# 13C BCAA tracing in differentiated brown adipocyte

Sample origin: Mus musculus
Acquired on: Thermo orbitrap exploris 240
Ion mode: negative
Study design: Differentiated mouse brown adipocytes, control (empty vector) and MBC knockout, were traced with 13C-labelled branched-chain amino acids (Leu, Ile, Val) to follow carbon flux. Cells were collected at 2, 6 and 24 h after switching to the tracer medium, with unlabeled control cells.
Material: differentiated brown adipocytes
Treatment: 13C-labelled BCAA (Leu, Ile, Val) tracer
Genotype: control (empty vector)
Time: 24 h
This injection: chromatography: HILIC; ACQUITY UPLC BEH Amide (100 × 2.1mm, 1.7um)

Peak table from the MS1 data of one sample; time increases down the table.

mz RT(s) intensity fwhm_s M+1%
83.025 61 8.2e4 6 -
342.993 62 3.4e5 8 -
129.092 62 2.8e5 4 -
364.987 62 2.1e5 8 -
180.067 62 1.6e5 10 -
293.124 62 1.3e5 4 -
346.013 62 1.1e5 5 -
433.991 62 1.0e5 4 -
356.970 62 1.0e5 6 -
95.025 62 9.6e4 9 -
558.957 62 8.9e4 4 -
132.030 62 7.3e4 7 -
113.991 63 6.8e5 10 -
188.944 63 6.2e5 11 -
148.040 63 5.2e5 22 -
106.041 63 3.0e5 5 -
362.990 63 2.9e5 8 -
278.057 63 1.3e5 3 -
204.924 63 1.2e5 28 -
286.929 64 1.9e5 17 -
193.026 64 8.0e4 10 -
129.019 65 8.1e5 5 -
188.963 65 2.2e5 4 -
393.882 65 1.1e5 10 -
195.008 65 8.4e5 11 -
88.004 65 4.8e5 54 -
216.985 65 2.9e5 8 -
422.078 65 2.5e5 6 -
424.075 65 1.9e5 8 -
394.923 65 1.2e5 11 -
276.930 65 1.1e5 6 -
422.857 65 1.0e5 8 -
202.040 65 9.8e4 11 -
202.089 66 7.6e5 16 -
188.961 66 6.1e5 8 -
202.066 66 4.8e5 10 -
114.995 66 4.0e5 13 -
106.041 66 3.3e5 5 -
616.828 66 2.2e5 10 -
321.989 66 1.2e5 5 -
485.870 66 1.2e5 20 -
311.950 66 1.2e5 6 -
630.805 66 1.1e5 8 -
288.926 66 1.1e5 15 -
350.890 66 9.6e4 8 -
296.000 66 8.0e4 6 -
289.903 67 4.5e5 27 -
188.941 67 3.6e5 12 -
190.938 67 2.6e5 11 -
124.980 67 2.2e5 7 -
182.989 67 2.2e5 55 -
271.958 67 1.7e5 23 -
149.987 67 1.5e5 28 -
309.953 67 1.3e5 7 -
119.994 67 1.0e5 9 -
353.049 68 1.0e6 10 18
248.907 68 9.8e5 22 -
326.987 68 4.8e5 17 -
420.860 68 4.3e5 11 -
201.071 68 2.5e5 28 -
288.934 68 2.0e5 7 -
333.885 68 1.5e5 13 -
360.903 68 1.0e5 13 -
618.825 68 1.0e5 10 -
203.086 69 7.4e5 50 -
418.863 69 7.4e5 10 -
384.901 69 7.2e5 8 -
406.883 69 6.3e5 10 -
416.866 69 5.4e5 10 19
190.941 69 4.8e5 14 -
328.984 69 4.2e5 12 -
423.062 69 2.0e5 10 -
243.899 69 2.0e5 15 -
264.881 69 2.0e5 23 -
222.114 69 1.7e5 16 -
133.051 69 1.6e5 6 -
487.867 69 1.5e5 14 -
438.026 69 1.1e5 4 -
365.020 70 7.9e5 10 -
367.017 70 5.5e5 9 -
250.904 70 3.4e5 15 -
262.884 70 2.0e5 15 -
201.007 70 1.4e5 29 -
201.059 70 1.3e5 14 -
325.035 70 1.3e5 17 -
331.888 70 1.2e5 24 -
286.937 71 1.0e6 13 -
202.095 71 4.2e5 10 -
122.973 71 3.1e5 11 -
85.030 71 2.7e5 12 -
291.900 71 2.4e5 15 -
277.923 71 2.4e5 17 -
614.831 71 2.4e5 10 -
612.834 71 1.8e5 9 -
460.848 71 1.3e5 10 -
163.896 72 8.1e5 7 -
188.964 72 3.0e5 10 -
292.858 72 2.8e5 5 -
323.010 72 2.6e5 9 -
290.860 72 2.6e5 3 -
178.844 72 2.5e5 7 -
101.024 72 2.5e5 15 -
180.842 72 2.2e5 6 -
141.915 72 1.7e5 4 -
374.981 72 1.1e5 12 -
483.135 72 9.1e4 8 -
130.957 72 8.5e4 16 -
203.087 72 6.5e5 46 -
165.894 72 6.5e5 8 -
202.092 72 4.3e5 10 -
260.955 72 2.4e5 3 -
425.059 72 2.1e5 10 -
226.882 72 2.1e5 7 -
224.884 72 1.9e5 6 -
249.113 72 1.6e5 6 -
269.080 72 1.6e5 8 -
143.913 72 1.5e5 7 -
147.012 72 1.5e5 22 -
370.987 73 3.6e5 4 -
278.057 73 2.3e5 6 -
244.025 73 2.2e5 8 -
296.099 73 2.2e5 9 -
211.038 73 2.2e5 14 -
293.125 73 1.1e5 9 -
273.955 73 9.8e4 14 -
86.000 73 8.8e4 6 -
190.958 74 3.7e5 10 -
342.993 74 2.7e5 7 -
372.984 74 1.7e5 4 -
202.060 75 5.5e5 8 -
118.050 75 5.4e5 4 -
356.171 75 2.3e5 14 -
150.023 75 2.2e5 6 -
138.971 75 1.4e5 37 -
351.010 75 1.3e5 15 -
358.907 75 1.3e5 6 -
91.055 75 1.2e5 14 -
91.059 76 6.7e5 20 -
321.005 76 2.0e5 13 -
293.994 76 1.6e5 6 -
231.064 76 1.5e5 11 -
353.183 76 1.0e5 4 -
227.997 76 9.3e4 10 -
293.176 77 4.6e5 12 -
368.202 77 1.1e5 9 -
118.050 78 4.5e5 27 -
101.036 78 2.6e5 8 -
164.056 78 2.4e5 8 -
243.899 78 1.8e5 23 -
333.002 78 9.7e4 5 -
409.046 78 9.5e4 7 -
122.061 79 8.6e5 31 -
202.061 79 6.7e5 17 -
202.068 79 4.9e5 19 -
205.035 79 3.6e5 30 -
263.103 79 3.3e5 26 -
295.115 79 3.1e5 10 -
268.096 79 2.0e5 9 -
214.033 79 1.9e5 8 -
201.059 79 1.2e5 18 -
184.029 79 1.2e5 46 -
267.091 79 1.2e5 13 -
267.130 79 9.0e4 5 -
256.102 79 8.4e4 7 -
135.070 79 3.7e5 8 -
292.140 79 2.1e5 9 -
201.034 79 2.0e5 5 -
164.002 79 1.6e5 12 -
273.105 79 1.3e5 11 -
253.040 79 1.1e5 34 -
194.057 79 9.5e4 7 -
202.964 79 7.5e4 10 -
220.054 80 5.8e5 13 -
79.957 80 5.0e5 22 -
293.141 80 3.9e5 10 -
287.121 80 2.8e5 11 -
272.102 80 2.7e5 13 -
202.100 80 2.2e5 5 -
124.984 80 2.0e5 11 -
252.101 80 1.8e5 17 -
197.043 80 1.5e5 17 -
361.244 80 1.4e5 7 -
178.016 80 1.4e5 31 -
202.057 80 1.3e5 6 -
167.837 80 9.2e4 21 -
217.079 81 8.2e5 14 -
277.149 81 7.2e5 11 -
211.059 81 3.0e5 11 -
193.034 81 2.3e5 10 -
179.035 81 2.1e5 19 -
244.897 81 2.0e5 9 -
282.083 81 1.7e5 10 -
149.995 81 1.6e5 83 -
172.958 81 1.4e5 11 -
236.027 81 1.3e5 9 -
204.924 81 1.3e5 7 -
233.053 81 1.2e5 7 -
258.086 81 1.2e5 27 -
119.017 81 1.2e5 17 -
89.043 81 1.1e5 18 -
291.109 81 1.1e5 7 -
202.041 81 1.1e5 17 -
109.942 81 8.5e4 14 -
129.058 82 7.9e5 5 -
199.038 82 7.2e5 11 -
124.980 82 4.1e5 29 -
129.059 82 3.8e5 6 -
201.035 82 2.6e5 8 -
129.060 82 1.5e5 6 -
274.076 82 1.1e5 18 -
323.002 82 1.1e5 12 -
294.096 82 1.0e5 8 -
123.979 83 9.8e5 61 -
115.077 83 6.5e5 17 -
278.122 83 5.5e5 13 -
203.971 83 3.4e5 18 -
202.095 83 1.7e5 14 -
159.066 83 1.5e5 11 -
358.906 83 9.6e4 6 -
120.045 83 9.2e4 22 -
197.022 84 4.3e5 10 -
224.041 84 3.6e5 8 -
133.069 84 3.4e5 15 -
299.145 84 3.2e5 9 -
115.043 84 2.3e5 10 -
199.019 84 2.0e5 9 -
354.023 84 1.8e5 10 -
145.051 84 1.4e5 11 -
354.052 84 1.3e5 10 -
118.005 84 1.0e5 11 -
363.004 84 9.7e4 8 -
354.005 84 8.3e4 10 -
203.074 85 8.6e5 11 -
135.073 85 6.7e5 4 -
221.067 85 4.7e5 10 -
163.061 85 4.1e5 12 -
297.129 85 3.3e5 6 -
284.125 85 2.1e5 9 -
121.061 85 2.1e5 33 -
163.007 85 1.4e5 12 -
202.027 85 1.4e5 7 -
116.035 85 1.4e5 47 -
290.969 85 1.2e5 15 -
122.000 85 9.5e4 70 -
247.918 85 9.4e4 5 -
202.109 85 8.1e4 6 -
75.064 85 7.5e4 29 -
251.114 85 1.6e5 12 -
337.024 85 1.6e5 10 -
125.036 85 1.1e5 11 -
233.067 85 1.1e5 11 -
315.073 85 7.3e4 6 -
353.020 86 9.5e5 12 -
355.017 86 6.2e5 11 14
161.046 86 5.9e5 10 -
71.014 86 3.1e5 12 -
282.110 86 2.9e5 9 -
205.968 86 2.3e5 17 -
202.977 86 1.4e5 19 -
256.236 86 1.2e5 12 -
365.073 86 9.2e4 28 -
351.004 87 8.9e5 10 -
113.991 87 5.6e5 10 -
206.962 87 4.8e5 16 -
160.974 87 2.8e5 18 -
222.901 87 1.4e5 17 -
354.998 87 1.1e5 9 -
414.906 87 9.2e4 24 -
297.134 87 8.3e4 5 -
101.024 88 6.2e5 10 -
353.001 88 5.7e5 10 -
225.964 88 3.2e5 51 -
209.013 88 1.4e5 11 -
335.992 88 1.2e5 17 -
270.937 88 1.2e5 26 -
197.057 88 9.2e4 10 -
235.974 88 8.9e4 10 -
331.998 89 1.1e6 31 -
158.977 89 4.1e5 19 -
310.991 89 2.7e5 10 -
394.923 89 1.2e5 6 -
202.102 89 1.1e5 10 -
352.927 89 1.0e5 23 -
202.057 89 9.0e4 17 -
392.926 89 8.6e4 20 -
413.980 89 8.5e4 22 -
357.155 89 8.5e4 10 -
106.078 90 7.5e5 12 -
119.035 90 4.0e5 17 -
123.975 90 3.7e5 47 -
326.981 90 2.0e5 19 -
457.303 90 1.4e5 11 -
142.982 90 1.3e5 64 -
188.931 90 1.1e5 10 -
202.044 90 9.9e4 12 -
188.972 90 9.3e4 4 -
151.007 91 7.6e5 13 -
188.944 91 4.9e5 21 -
308.905 91 9.7e4 26 -
454.870 91 7.9e4 17 -
265.075 91 7.7e4 11 -
120.035 91 7.3e4 17 -
308.994 92 3.7e5 10 -
487.048 92 2.5e5 17 -
377.908 92 2.0e5 44 -
115.037 92 1.5e5 9 -
350.890 92 1.4e5 20 -
156.002 92 9.6e4 26 -
227.998 92 9.3e4 10 -
394.056 92 8.5e4 11 -
338.910 92 8.1e4 23 -
292.931 92 4.2e5 38 -
246.959 92 3.1e5 20 -
347.971 92 1.8e5 23 -
383.908 92 1.6e5 20 -
209.067 92 1.6e5 14 -
190.935 92 1.1e5 10 -
120.054 93 1.1e6 13 -
188.947 93 1.1e6 10 -
202.087 93 7.6e5 25 -
268.941 93 7.3e5 29 -
406.883 93 3.8e5 17 -
223.927 93 3.0e5 37 -
305.012 93 2.5e5 23 -
364.000 93 1.5e5 10 -
296.994 93 1.4e5 19 -
393.882 93 1.3e5 39 -
190.943 94 6.7e5 13 -
334.917 94 4.0e5 23 -
158.939 94 2.1e5 66 -
346.225 94 1.7e5 17 -
328.978 94 1.4e5 30 -
273.955 94 1.2e5 23 -
485.870 94 1.2e5 11 -
149.045 94 1.1e5 43 -
298.991 94 9.9e4 17 -
118.993 94 7.8e4 12 -
135.971 94 7.6e4 13 -
460.848 94 7.6e4 4 -
190.944 95 7.0e5 18 -
336.914 95 3.3e5 21 -
120.062 95 2.8e5 14 -
84.009 95 1.6e5 16 -
186.077 95 1.4e5 15 -
612.834 95 9.5e4 17 -
158.061 95 7.9e4 5 -
415.120 96 6.5e5 17 26
288.157 96 5.2e5 17 20
111.020 96 3.6e5 3 -
261.138 96 2.7e5 20 -
405.890 96 2.3e5 20 -
384.901 96 2.2e5 14 -
284.915 96 1.8e5 17 -
487.867 96 1.3e5 15 -
266.022 96 1.2e5 19 -
288.926 96 1.1e5 28 -
320.074 96 1.1e5 7 -
545.936 96 1.1e5 17 -
120.074 96 1.0e5 23 -
168.999 96 9.3e4 12 -
109.942 96 8.6e4 5 -
202.060 97 4.9e5 13 -
87.045 97 2.0e5 24 -
193.026 97 1.6e5 27 -
211.073 97 1.5e5 10 -
96.960 97 1.0e5 9 -
543.939 97 8.9e4 5 -
267.091 97 7.7e4 4 -
285.182 98 4.9e5 20 20
341.010 98 3.7e5 12 22
323.986 98 2.9e5 9 -
192.955 98 2.3e5 21 -
364.983 98 1.2e5 10 -
382.937 98 1.2e5 6 -
197.044 98 1.1e5 12 -
190.955 99 9.3e5 21 -
179.989 99 7.4e5 66 -
333.995 99 7.2e5 21 10
255.975 99 3.8e5 8 -
112.004 99 3.6e5 10 -
188.942 99 3.1e5 7 -
366.015 99 2.7e5 13 29
188.962 99 2.3e5 17 -
316.962 99 2.1e5 8 -
175.018 99 2.1e5 4 -
202.095 99 2.0e5 14 -
349.968 99 1.6e5 18 -
105.989 99 1.5e5 41 -
188.968 99 1.3e5 17 -
130.014 99 1.3e5 21 -
151.051 99 1.2e5 11 -
289.102 99 1.2e5 24 -
202.027 99 1.2e5 7 -
616.828 99 9.6e4 22 -
291.978 99 9.6e4 8 -
419.114 99 9.0e4 17 -
144.958 99 8.6e4 11 -
358.907 99 8.1e4 16 -
294.978 99 1.9e5 12 -
353.918 99 1.8e5 32 -
